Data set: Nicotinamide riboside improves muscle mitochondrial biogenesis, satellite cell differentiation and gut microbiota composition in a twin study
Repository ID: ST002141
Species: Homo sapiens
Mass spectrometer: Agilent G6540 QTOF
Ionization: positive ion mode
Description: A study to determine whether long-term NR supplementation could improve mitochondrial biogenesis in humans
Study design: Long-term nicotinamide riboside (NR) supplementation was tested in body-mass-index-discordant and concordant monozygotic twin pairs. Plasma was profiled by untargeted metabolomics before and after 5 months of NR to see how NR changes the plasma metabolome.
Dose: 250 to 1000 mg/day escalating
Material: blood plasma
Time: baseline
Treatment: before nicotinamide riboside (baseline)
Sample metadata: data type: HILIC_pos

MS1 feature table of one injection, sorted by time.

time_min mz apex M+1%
10.37 428.336 6.4e2 -
10.37 112.039 4.7e2 -
10.37 273.252 4.3e2 -
10.38 209.139 6.4e2 -
10.39 309.227 7.9e2 -
10.39 537.530 6.6e2 -
10.39 145.985 5.9e2 -
10.40 125.986 1.2e3 -
10.40 184.984 3.8e2 -
10.41 124.039 4.8e2 -
10.41 211.171 4.0e2 -
10.41 182.134 3.9e2 -
10.41 102.054 3.8e2 -
10.42 435.321 1.1e3 -
10.42 316.320 4.3e2 -
10.43 166.122 6.2e2 -
10.43 103.050 5.1e2 -
10.44 146.081 6.2e2 -
10.44 279.159 5.2e2 -
10.45 437.345 1.1e3 -
10.45 438.374 5.7e2 -
10.45 223.115 5.1e2 -
10.46 358.369 3.7e2 -
10.47 139.123 1.0e3 -
10.47 114.066 4.5e2 -
10.47 185.127 4.2e2 -
10.47 540.447 3.7e2 -
10.48 109.076 1.1e3 -
10.48 225.131 8.9e2 -
10.48 309.226 8.0e2 -
10.48 272.234 3.9e2 -
10.49 196.153 5.7e2 -
10.49 139.046 4.3e2 -
10.52 182.985 1.1e3 -
10.52 181.169 5.2e2 -
10.52 350.322 5.0e2 -
10.52 251.150 4.2e2 -
10.53 89.060 4.9e2 -
10.53 243.287 4.6e2 -
10.54 197.128 4.6e2 -
10.54 171.150 3.9e2 -
10.55 239.082 4.5e2 -
10.55 193.930 3.8e2 -
10.56 142.097 6.8e2 -
10.56 384.401 6.4e2 -
10.56 199.142 4.9e2 -
10.56 147.054 4.7e2 -
10.56 419.313 4.7e2 -
10.56 452.391 4.7e2 -
10.57 214.252 4.2e2 -
10.57 565.564 3.9e2 -
10.58 239.149 1.1e3 -
10.59 113.132 5.2e2 -
10.59 113.071 3.9e2 -
10.60 150.113 7.7e2 -
10.60 143.118 5.8e2 -
10.61 137.070 7.1e2 -
10.61 325.201 6.7e2 -
10.62 152.118 1.3e3 -
10.62 369.383 5.9e2 -
10.63 193.143 1.3e3 -
10.63 223.155 1.2e3 -
10.63 309.228 9.7e2 -
10.63 165.112 9.5e2 -
10.63 153.102 4.0e2 -
10.64 281.196 9.3e2 -
10.64 182.138 6.9e2 -
10.64 193.930 5.1e2 -
10.65 383.399 2.1e3 -
10.65 251.185 1.0e3 -
10.65 212.150 9.2e2 -
10.65 256.175 7.6e2 -
10.65 312.239 5.4e2 -
10.65 284.207 4.8e2 -
10.65 235.095 4.0e2 -
10.65 312.361 3.7e2 -
10.66 295.212 1.3e3 -
10.66 196.126 7.5e2 -
10.67 168.123 1.8e3 -
10.67 237.170 1.6e3 -
10.67 209.138 7.6e2 -
10.67 123.089 4.8e2 -
10.67 90.935 4.4e2 -
10.67 279.158 4.0e2 -
10.68 179.128 8.3e2 -
10.68 707.490 7.6e2 -
10.68 148.096 4.9e2 -
10.68 152.099 4.1e2 -
10.69 708.509 2.1e3 69
10.69 694.495 6.0e2 -
10.69 199.136 5.8e2 -
10.69 582.592 5.7e2 -
10.70 203.064 5.5e2 -
10.70 780.636 5.4e2 53
10.70 227.176 4.7e2 -
10.70 145.074 4.4e2 -
10.70 311.313 4.1e2 -
10.73 212.148 1.3e3 -
10.73 593.597 7.5e2 59
10.73 522.597 6.2e2 -
